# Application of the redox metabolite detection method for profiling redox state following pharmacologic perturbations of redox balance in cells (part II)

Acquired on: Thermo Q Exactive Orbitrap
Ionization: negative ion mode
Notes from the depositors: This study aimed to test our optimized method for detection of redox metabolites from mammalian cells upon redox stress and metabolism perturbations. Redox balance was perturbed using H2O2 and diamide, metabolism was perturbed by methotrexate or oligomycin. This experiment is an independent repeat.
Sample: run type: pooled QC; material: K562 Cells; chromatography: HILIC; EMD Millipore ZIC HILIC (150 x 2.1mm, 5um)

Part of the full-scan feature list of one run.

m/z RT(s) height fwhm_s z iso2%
89.046 327 4.4e5 15 - -
228.932 327 2.2e5 28 - -
245.030 327 2.0e5 14 - -
89.031 327 1.8e5 22 - -
239.140 327 1.5e5 57 - -
170.997 327 1.4e5 37 - -
270.976 327 1.4e5 13 - -
89.139 327 1.2e5 11 - -
294.994 327 9.3e4 19 - -
137.036 327 7.8e4 37 - -
188.078 327 7.1e4 13 - -
287.990 327 6.2e4 6 - -
221.119 327 6.1e4 6 - -
250.153 327 5.6e4 9 - -
320.085 327 5.5e4 9 - -
245.048 327 4.6e4 9 - -
628.879 327 4.4e4 6 - -
239.130 327 4.3e4 6 - -
229.083 327 4.1e4 6 - -
320.101 327 3.8e4 15 - -
294.042 327 3.6e4 6 - -
221.013 329 2.1e5 13 - -
288.986 329 1.6e5 14 - -
217.036 329 1.3e5 20 - -
286.920 329 1.2e5 5 - -
179.989 329 9.7e4 39 - -
192.998 329 9.4e4 13 - -
351.012 329 8.1e4 52 - -
105.019 329 7.7e4 9 - -
294.904 329 6.9e4 24 - -
166.958 329 6.5e4 17 - -
371.066 329 6.4e4 7 - -
294.135 329 6.1e4 12 - -
227.005 329 5.8e4 7 - -
355.188 329 5.7e4 7 - -
606.960 329 5.6e4 9 - -
229.977 329 5.0e4 7 - -
267.233 329 4.9e4 7 - -
252.091 329 4.2e4 11 - -
295.228 329 4.2e4 7 - -
412.949 329 4.1e4 7 - -
221.155 329 4.1e4 7 - -
474.938 329 4.1e4 7 - -
270.028 329 3.9e4 7 - -
71.014 332 4.5e5 22 - -
89.029 332 3.9e5 28 - -
122.968 332 3.0e5 43 - -
146.046 332 2.6e5 20 - -
257.089 332 1.8e5 11 - -
206.047 332 1.6e5 43 - -
162.960 332 1.2e5 37 - -
89.041 332 1.2e5 15 - -
263.041 332 1.1e5 9 - -
74.994 332 7.9e4 35 - -
336.021 332 7.8e4 8 - -
292.192 332 7.6e4 16 - -
628.038 332 7.6e4 24 - -
289.037 332 6.0e4 7 - -
472.914 332 5.2e4 7 - -
523.915 332 4.9e4 7 - -
300.113 332 4.5e4 7 - -
250.037 332 4.5e4 9 - -
598.082 332 4.1e4 13 - -
230.009 332 3.8e4 7 - -
241.145 332 3.6e4 7 - -
327.181 332 3.6e4 13 - -
89.035 334 2.9e5 9 - -
89.018 334 2.4e5 17 - -
182.964 334 1.7e5 63 - -
99.009 334 1.6e5 24 - -
129.056 334 1.4e5 41 - -
95.980 334 1.0e5 28 - -
168.050 334 9.1e4 33 - -
157.087 334 9.0e4 35 - -
89.037 334 7.9e4 11 - -
226.084 334 5.7e4 7 - -
289.029 334 4.2e4 7 - -
460.901 334 3.9e4 20 - -
260.130 334 3.9e4 11 - -
289.102 334 3.8e4 33 - -
229.083 334 3.7e4 4 - -
249.171 334 3.6e4 7 - -
434.945 334 3.6e4 7 - -
620.066 334 3.4e4 9 - -
89.015 336 2.3e5 15 - -
265.148 336 9.7e4 22 - -
200.174 336 5.6e4 30 - -
210.986 336 5.5e4 22 - -
277.145 336 4.9e4 10 - -
111.020 336 4.6e4 24 - -
199.134 336 4.5e4 26 - -
417.976 336 4.1e4 7 - -
377.984 336 4.0e4 13 - -
310.878 336 3.9e4 14 - -
221.119 336 3.9e4 16 - -
227.129 336 3.8e4 7 - -
309.985 336 3.5e4 7 - -
337.013 336 3.4e4 11 - -
188.940 338 3.4e5 37 - -
206.950 338 6.8e4 17 - -
244.906 338 6.1e4 29 - -
75.045 338 5.1e4 13 - -
222.915 338 4.8e4 15 - -
241.145 338 4.0e4 7 - -
227.093 338 3.6e4 12 - -
204.913 340 1.3e5 28 - -
177.092 340 9.0e4 30 - -
116.960 340 7.7e4 28 - -
312.012 340 7.3e4 29 - -
297.244 340 6.4e4 21 - -
140.978 340 6.2e4 22 - -
253.145 340 6.1e4 24 - -
180.958 340 5.9e4 15 - -
272.019 340 5.5e4 17 - -
127.077 340 4.6e4 20 - -
290.030 340 3.9e4 7 - -
226.018 340 3.8e4 15 - -
211.134 340 3.6e4 22 - -
334.897 340 3.5e4 11 - -
225.186 340 3.4e4 7 - -
130.082 342 1.3e5 9 - -
78.986 342 1.2e5 24 - -
172.958 342 1.0e5 22 - -
168.013 342 7.4e4 37 - -
174.077 342 6.6e4 20 - -
155.108 342 6.5e4 28 - -
74.991 342 5.4e4 24 - -
110.025 342 4.5e4 30 - -
234.158 342 3.6e4 9 - -
194.082 342 3.6e4 20 - -
283.164 344 1.4e5 13 1 -
130.081 345 8.0e4 15 - -
207.139 345 6.9e4 22 - -
171.067 345 6.3e4 35 - -
130.096 345 5.6e4 15 - -
157.051 345 4.6e4 24 - -
472.914 345 3.9e4 11 - -
224.083 345 3.6e4 20 - -
276.044 346 5.1e4 11 - -
294.043 346 4.4e4 12 - -
137.105 347 3.9e5 17 - -
131.085 347 1.1e5 15 - -
295.886 347 1.0e5 26 - -
105.046 347 9.7e4 35 - -
297.883 347 6.6e4 51 - -
170.080 347 6.5e4 9 - -
178.992 347 6.1e4 22 - -
144.030 347 5.7e4 28 - -
236.125 347 5.6e4 23 - -
152.035 347 5.0e4 24 - -
132.868 347 4.3e4 9 - -
342.017 347 4.2e4 12 - -
382.010 347 4.0e4 9 - -
236.106 347 3.8e4 24 - -
427.308 347 3.7e4 12 - -
208.077 347 3.5e4 11 - -
188.093 347 3.4e4 17 - -
228.071 348 3.6e4 7 - -
125.047 349 9.3e4 17 - -
188.078 349 7.5e4 13 - -
179.989 349 6.8e4 22 - -
135.045 349 5.7e4 28 - -
112.986 349 4.6e4 22 - -
118.041 349 4.1e4 22 - -
138.002 349 3.3e4 11 - -
115.076 351 4.6e5 9 - -
226.997 351 9.9e4 19 - -
215.065 351 7.4e4 17 - -
172.143 351 6.2e4 28 - -
204.971 351 3.7e4 15 - -
245.039 351 3.6e4 26 - -
261.062 351 3.6e4 8 - -
235.040 351 3.4e4 16 - -
165.077 353 2.0e5 13 - -
116.072 353 1.6e5 15 - -
90.971 353 1.1e5 39 - -
178.072 353 9.1e4 13 - -
355.188 353 6.1e4 12 - -
141.092 353 5.7e4 17 - -
154.015 353 4.3e4 26 - -
140.966 353 4.2e4 22 - -
166.016 353 3.5e4 11 - -
342.097 355 2.1e5 15 2 -
233.022 355 5.0e4 8 - -
170.028 355 4.4e4 17 - -
190.010 358 2.5e5 11 - -
225.065 358 9.8e4 9 - -
255.982 358 9.6e4 11 - -
221.105 358 6.8e4 16 - -
274.988 358 3.9e4 8 - -
319.598 358 3.8e4 24 2 -
685.205 359 1.6e5 15 1 9
352.214 359 6.2e4 22 - -
333.092 360 2.4e5 34 1 -
177.041 360 1.4e5 24 - -
234.995 360 8.9e4 7 - -
270.102 360 8.8e4 17 - -
256.020 360 7.6e4 6 - -
183.987 360 5.6e4 9 - -
317.079 360 5.2e4 13 - -
